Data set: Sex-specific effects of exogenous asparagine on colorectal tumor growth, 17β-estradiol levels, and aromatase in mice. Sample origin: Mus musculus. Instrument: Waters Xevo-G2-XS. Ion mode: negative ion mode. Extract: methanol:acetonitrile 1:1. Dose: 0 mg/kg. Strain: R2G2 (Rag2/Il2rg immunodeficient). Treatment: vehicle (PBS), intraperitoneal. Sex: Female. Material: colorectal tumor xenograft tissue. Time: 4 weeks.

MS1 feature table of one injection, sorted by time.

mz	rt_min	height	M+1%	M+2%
491.276	0.73	1.7e3	-	-
1012.767	0.74	8.9e3	60	-
462.323	0.74	7.7e3	-	-
1175.788	0.74	6.5e3	64	-
438.141	0.74	6.3e3	-	-
715.454	0.74	5.8e3	-	-
1014.782	0.74	5.7e3	-	-
1177.804	0.74	5.4e3	41	-
881.496	0.74	3.9e3	-	-
732.512	0.74	3.6e3	-	-
434.291	0.74	1.0e4	-	-
988.770	0.74	1.0e4	59	-
1006.778	0.74	9.2e3	-	-
1149.771	0.74	8.2e3	73	-
323.255	0.74	6.9e3	-	-
1002.751	0.74	4.9e3	-	-
1148.767	0.74	4.7e3	-	-
337.235	0.74	4.7e3	-	-
1028.765	0.74	4.4e3	68	108
155.106	0.74	4.3e3	-	-
355.285	0.74	3.7e3	-	-
233.151	0.74	3.5e3	-	-
1026.746	0.74	2.9e3	-	-
1009.790	0.74	2.7e3	-	-
473.299	0.75	1.0e4	-	-
308.202	0.75	1.0e4	-	-
783.563	0.75	9.1e3	-	-
169.120	0.75	8.4e3	-	-
835.510	0.75	8.4e3	-	-
938.752	0.75	8.1e3	-	-
833.495	0.75	8.1e3	-	-
954.744	0.75	7.6e3	-	-
698.509	0.75	7.3e3	-	-
703.520	0.75	6.5e3	64	-
317.210	0.75	6.2e3	-	-
475.315	0.75	6.0e3	-	-
353.196	0.75	5.8e3	-	-
964.763	0.75	5.6e3	71	-
814.534	0.75	5.2e3	-	-
813.527	0.75	5.0e3	-	-
811.515	0.75	4.5e3	-	-
195.137	0.75	4.2e3	-	-
937.738	0.75	4.1e3	-	-
263.163	0.75	4.0e3	-	-
837.522	0.75	3.9e3	-	-
1122.744	0.75	2.6e3	-	-
297.007	0.75	8.5e3	-	-
1123.761	0.75	7.9e3	-	-
207.137	0.75	7.2e3	-	-
229.179	0.75	6.7e3	-	-
708.482	0.75	5.7e3	-	-
883.532	0.75	5.2e3	-	-
829.592	0.75	3.8e3	-	-
734.501	0.76	8.8e3	49	-
325.273	0.76	8.6e3	-	-
1151.795	0.76	8.3e3	-	-
192.113	0.76	6.0e3	-	-
247.168	0.76	4.8e3	-	-
1153.794	0.76	3.9e3	-	-
689.431	0.76	3.8e3	-	-
235.169	0.76	2.7e3	-	-
342.246	0.76	9.1e3	-	-
143.105	0.76	5.4e3	-	-
1179.809	0.76	3.3e3	-	-
815.501	0.76	3.1e3	-	-
492.304	0.77	5.7e3	-	-
185.116	0.77	3.1e3	-	-
870.699	0.77	9.2e3	-	-
710.466	0.77	8.8e3	93	-
173.117	0.77	8.5e3	-	-
826.637	0.77	8.0e3	-	-
866.666	0.77	7.1e3	-	-
871.663	0.77	5.9e3	-	-
738.999	0.77	4.3e3	-	-
840.656	0.77	3.8e3	-	-
873.682	0.77	3.7e3	50	-
844.639	0.77	3.6e3	-	-
737.991	0.77	3.5e3	-	-
697.962	0.77	3.0e3	-	-
234.040	0.77	2.7e3	-	-
1074.770	0.77	2.5e3	-	-
351.215	0.77	2.1e3	-	-
1086.882	0.77	1.9e3	-	-
734.529	0.78	9.4e3	-	-
978.790	0.78	7.9e3	-	-
954.790	0.78	7.6e3	64	-
490.290	0.78	6.3e3	-	-
698.969	0.78	5.4e3	-	-
701.993	0.78	5.2e3	-	-
699.977	0.78	4.8e3	-	-
670.520	0.78	4.6e3	-	-
714.997	0.78	3.9e3	-	-
728.006	0.78	3.9e3	-	-
306.249	0.78	2.8e3	-	-
812.547	0.78	2.2e3	-	-
233.154	0.78	1.7e3	-	-
1009.802	0.78	1.5e3	-	-
310.280	0.78	1.5e3	-	-
284.267	0.78	8.3e3	-	-
255.396	0.78	4.1e3	-	-
730.568	0.78	3.7e3	-	-
859.685	0.78	3.2e3	56	-
228.204	0.78	3.2e3	-	-
784.618	0.78	2.6e3	47	-
137.023	0.78	1.7e3	-	-
728.552	0.79	6.8e3	46	-
490.296	0.79	4.9e3	-	-
861.700	0.79	2.1e3	-	-
172.956	0.79	2.0e3	-	-
961.744	0.79	1.4e3	-	-
146.964	0.79	1.2e3	-	-
302.218	0.79	1.0e3	-	-
201.111	0.79	6.3e3	-	-
648.626	0.79	4.4e3	49	-
646.610	0.79	4.1e3	45	-
257.235	0.79	4.0e3	-	-
750.539	0.79	3.6e3	-	-
76.969	0.79	1.9e3	-	-
875.693	0.79	1.7e3	79	45
205.157	0.79	1.7e3	-	-
321.239	0.79	1.7e3	-	-
467.311	0.79	1.4e3	-	-
308.264	0.79	1.3e3	-	-
807.588	0.79	1.2e3	-	-
965.768	0.79	1.2e3	-	-
966.782	0.79	1.1e3	-	-
755.577	0.79	1.1e3	-	-
332.265	0.79	1.0e3	-	-
345.164	0.79	9.8e2	-	-
1042.831	0.79	9.3e2	-	-
536.502	0.80	7.4e3	41	-
154.945	0.80	3.6e3	-	-
125.095	0.80	2.1e3	-	-
982.780	0.80	1.9e3	-	-
361.234	0.80	1.9e3	-	-
650.639	0.80	1.8e3	47	-
752.548	0.80	1.8e3	-	-
365.340	0.80	1.8e3	-	-
363.249	0.80	1.7e3	-	-
1040.803	0.80	1.4e3	61	-
311.292	0.80	1.3e3	-	-
803.562	0.80	1.1e3	-	-
159.062	0.80	1.1e3	-	-
622.611	0.80	1.0e3	-	-
216.999	0.80	9.6e2	-	-
804.576	0.81	4.4e3	45	-
832.606	0.81	2.6e3	58	-
830.586	0.81	2.1e3	-	-
150.000	0.81	2.0e3	-	-
597.525	0.81	1.4e3	-	-
807.600	0.81	1.3e3	-	-
581.450	0.81	1.3e3	-	-
800.659	0.81	1.1e3	-	-
707.635	0.81	1.1e3	-	-
1039.807	0.81	1.0e3	-	-
826.673	0.81	3.8e3	53	-
872.679	0.81	3.6e3	-	-
371.217	0.81	2.5e3	24	-
806.586	0.81	2.2e3	-	-
335.216	0.81	1.2e3	-	-
834.624	0.81	1.1e3	-	-
533.453	0.81	9.7e2	-	-
824.657	0.82	4.2e3	54	-
804.570	0.82	3.8e3	51	-
870.666	0.82	3.7e3	-	-
538.517	0.82	2.7e3	36	-
868.653	0.82	1.3e3	68	-
799.653	0.82	1.2e3	-	-
842.511	0.82	1.1e3	-	-
868.518	0.82	9.6e2	-	-
284.264	0.82	7.7e3	-	-
323.218	0.82	3.8e3	24	-
464.275	0.82	3.6e3	-	-
193.088	0.82	1.7e3	-	-
620.594	0.82	1.5e3	-	-
884.684	0.82	1.4e3	61	-
710.657	0.82	1.3e3	-	-
812.654	0.82	1.2e3	-	-
385.233	0.82	9.9e2	-	-
204.031	0.82	9.9e2	-	-
680.613	0.82	9.8e2	-	-
367.355	0.83	2.7e3	-	-
1016.801	0.83	1.3e3	-	-
345.169	0.83	1.2e3	-	-
347.218	0.83	3.9e3	-	-
583.511	0.83	3.5e3	-	-
796.630	0.83	1.8e3	-	-
790.537	0.83	1.5e3	-	-
789.526	0.83	1.4e3	-	-
585.522	0.83	1.3e3	-	-
711.618	0.83	1.2e3	-	-
845.648	0.83	9.2e2	-	-
779.515	0.84	4.0e3	-	-
349.234	0.84	3.1e3	-	-
559.469	0.84	1.6e3	-	-
335.220	0.84	9.8e2	-	-
405.268	0.84	9.3e2	-	-
144.044	0.84	3.2e3	-	-
119.015	0.84	2.0e3	-	-
798.641	0.84	1.4e3	-	-
667.603	0.84	1.1e3	-	-
325.183	0.85	3.5e3	-	-
225.186	0.85	2.3e3	-	-
249.149	0.85	2.2e3	-	-
788.521	0.85	2.1e3	-	-
842.632	0.85	1.5e3	56	-
598.532	0.85	1.3e3	-	-
1032.789	0.85	9.2e2	-	-
339.198	0.85	2.8e3	-	-
777.499	0.85	2.2e3	-	-
233.154	0.85	1.8e3	-	-
557.454	0.85	1.2e3	-	-
1040.810	0.85	9.7e2	-	-
694.632	0.86	6.2e3	46	-
692.616	0.86	5.1e3	50	-
780.519	0.86	2.2e3	38	-
582.507	0.86	8.6e3	-	-
778.514	0.86	8.3e3	-	-
236.106	0.86	2.2e3	-	-
845.529	0.86	1.4e3	-	-
916.646	0.86	9.5e2	-	-
339.325	0.87	1.4e3	-	-
668.615	0.87	1.3e3	-	-
712.489	0.87	3.8e3	-	-
596.523	0.88	3.2e3	-	-
727.531	0.88	2.0e3	-	-
395.386	0.88	1.6e3	-	-
220.026	0.88	1.6e3	-	-
229.037	0.88	1.4e3	-	-
764.521	0.88	1.3e3	-	-
844.518	0.88	1.1e3	-	-
300.258	0.88	9.8e2	-	-
690.604	0.88	9.2e2	-	-
241.179	0.88	2.8e3	-	-
708.647	0.88	2.6e3	52	-
706.632	0.88	1.9e3	-	-
598.540	0.88	1.4e3	-	-
397.226	0.88	1.4e3	-	-
229.142	0.88	1.1e3	-	-
711.626	0.89	1.7e3	58	-
270.215	0.89	1.2e3	-	-
844.648	0.89	1.1e3	-	-
273.063	0.89	1.0e3	-	-
792.494	0.89	1.9e3	-	-
823.543	0.89	1.7e3	-	-
165.021	0.89	1.6e3	-	-
870.661	0.89	1.4e3	-	-
697.648	0.89	1.2e3	-	-
431.290	0.89	1.1e3	-	-
965.764	0.89	1.0e3	-	-
584.522	0.90	3.3e3	-	-
185.010	0.90	2.2e3	-	-
1037.779	0.90	9.3e2	-	-
802.555	0.90	1.7e3	-	-
121.970	0.90	1.1e3	-	-
572.478	0.90	1.0e3	-	-
202.016	0.90	9.8e2	-	-
786.504	0.92	2.2e3	-	-
842.501	0.92	1.3e3	-	-
890.632	0.92	3.8e3	45	27
675.512	0.92	1.1e3	-	-
618.428	0.93	2.3e3	40	-
616.428	0.93	2.1e3	-	-
763.528	0.93	9.4e2	-	-
730.554	0.93	2.3e3	-	-
650.640	0.93	1.5e3	-	-
701.524	0.94	3.1e3	-	-
78.918	0.94	2.2e3	-	-
80.915	0.94	3.4e3	-	-
791.486	0.94	2.0e3	-	-
714.494	0.94	1.2e3	-	-
680.614	0.94	1.1e3	-	-
787.503	0.94	1.1e3	-	-
140.984	0.95	3.5e3	-	-
845.523	0.95	1.1e3	-	-
619.438	0.95	1.0e3	-	-
872.684	0.95	9.5e2	-	-
780.516	0.95	1.8e3	-	-
764.519	0.95	1.3e3	-	-
767.484	0.95	1.1e3	-	-
115.075	0.95	9.6e2	-	-
675.495	0.95	9.3e2	-	-
696.644	0.96	2.6e3	-	-
666.600	0.96	2.0e3	-	-
762.509	0.96	1.5e3	70	-
337.203	0.96	1.0e3	-	-
988.770	0.96	1.9e3	-	-
135.969	0.96	1.3e3	-	-
538.517	0.97	1.9e3	-	-
962.756	0.97	1.2e3	-	-
788.518	0.97	1.2e3	-	-
713.638	0.97	9.6e2	-	-
727.537	0.98	1.9e3	-	-
887.610	0.98	1.6e3	-	-
699.500	0.98	1.5e3	-	-
405.270	0.98	1.3e3	-	-
751.507	0.98	1.2e3	-	-
717.467	0.98	1.1e3	-	-
868.512	0.98	9.9e2	-	-
961.750	0.98	9.5e2	-	-
245.138	0.98	9.4e2	-	-
800.539	0.99	1.6e3	-	-
698.513	0.99	1.0e3	-	-
331.265	0.99	1.0e3	-	-
193.158	0.99	1.0e3	-	-
712.631	0.99	9.8e2	-	-
804.578	0.99	1.5e3	-	-
312.224	0.99	1.3e3	-	-
680.621	0.99	1.0e3	52	-
728.550	1.00	3.3e3	-	-
737.512	1.00	1.6e3	-	-
237.107	1.00	1.3e3	-	-
710.657	1.00	1.2e3	-	-
280.232	1.01	6.4e3	-	-
743.485	1.01	2.8e3	-	-
353.197	1.01	2.1e3	-	-
777.549	1.01	1.9e3	-	-
729.544	1.01	1.7e3	-	-
598.533	1.01	1.2e3	-	-
220.145	1.01	1.5e3	-	-
764.541	1.01	1.4e3	-	-
754.534	1.03	1.3e3	-	-
718.528	1.03	1.1e3	-	-
827.675	1.03	9.8e2	-	-
153.980	1.03	9.7e2	-	-
221.151	1.03	3.8e3	-	-
962.750	1.03	1.4e3	-	-
585.527	1.03	1.2e3	-	-
710.623	1.03	1.1e3	-	-
763.532	1.03	1.0e3	-	-
1038.778	1.03	9.4e2	-	-
737.522	1.04	1.6e3	-	-
195.013	1.04	7.6e3	-	-
376.232	1.04	6.3e3	-	-
730.563	1.04	1.6e3	-	-
463.286	1.04	1.2e3	-	-
790.524	1.04	1.2e3	-	-
627.498	1.05	1.3e3	-	-
145.049	1.05	2.5e3	-	-
241.071	1.05	2.3e3	-	-
385.150	1.05	1.3e3	-	-
311.221	1.06	6.1e3	-	-
282.251	1.06	5.5e3	-	-
791.491	1.06	1.2e3	-	-
808.666	1.06	1.2e3	-	-
267.195	1.06	1.0e3	-	-
241.176	1.06	3.2e3	-	-
952.732	1.06	1.3e3	-	-
329.233	1.06	1.2e3	-	-
763.519	1.06	1.1e3	-	-
236.103	1.07	4.8e3	-	-
766.533	1.07	1.7e3	-	-
675.501	1.07	9.4e2	-	-
270.212	1.07	9.2e2	-	-
166.015	1.07	2.6e3	-	-
714.545	1.07	1.4e3	-	-
135.943	1.07	1.3e3	-	-
229.179	1.07	1.2e3	-	-
598.536	1.07	1.1e3	-	-
169.084	1.07	9.6e2	-	-
272.228	1.08	2.1e3	-	-
135.968	1.08	1.4e3	-	-
130.058	1.08	1.2e3	-	-
1010.765	1.08	1.1e3	-	-
907.642	1.08	1.1e3	-	-
429.277	1.08	1.0e3	-	-
736.514	1.08	3.5e3	55	-
756.580	1.08	1.4e3	-	-
168.101	1.08	1.1e3	-	-
739.500	1.09	2.5e3	-	-
891.640	1.09	1.5e3	-	-
780.539	1.09	1.4e3	-	-
764.539	1.09	1.4e3	-	-
265.147	1.10	4.6e3	-	-
221.151	1.10	4.0e3	-	-
701.524	1.10	2.4e3	-	-
729.524	1.10	1.8e3	-	-
680.616	1.10	1.0e3	-	-
743.522	1.11	3.7e3	-	-
284.264	1.11	2.3e3	-	-
790.522	1.11	1.3e3	-	-
397.222	1.11	1.3e3	-	-
870.690	1.11	1.3e3	-	-
337.204	1.11	1.1e3	-	-
890.624	1.11	2.9e3	56	-
248.077	1.11	2.7e3	-	-
173.044	1.11	1.6e3	-	-
791.485	1.11	1.1e3	-	-
265.143	1.12	4.2e3	-	-
737.512	1.12	1.8e3	-	-
159.063	1.12	1.4e3	-	-
441.209	1.12	1.4e3	-	-
289.336	1.12	1.2e3	-	-
683.591	1.12	9.8e2	-	-
627.495	1.12	1.6e3	49	-
872.672	1.12	9.5e2	-	-
936.743	1.13	1.4e3	-	-
601.512	1.13	1.2e3	-	-
979.750	1.13	1.2e3	-	-
713.488	1.13	2.0e3	-	-
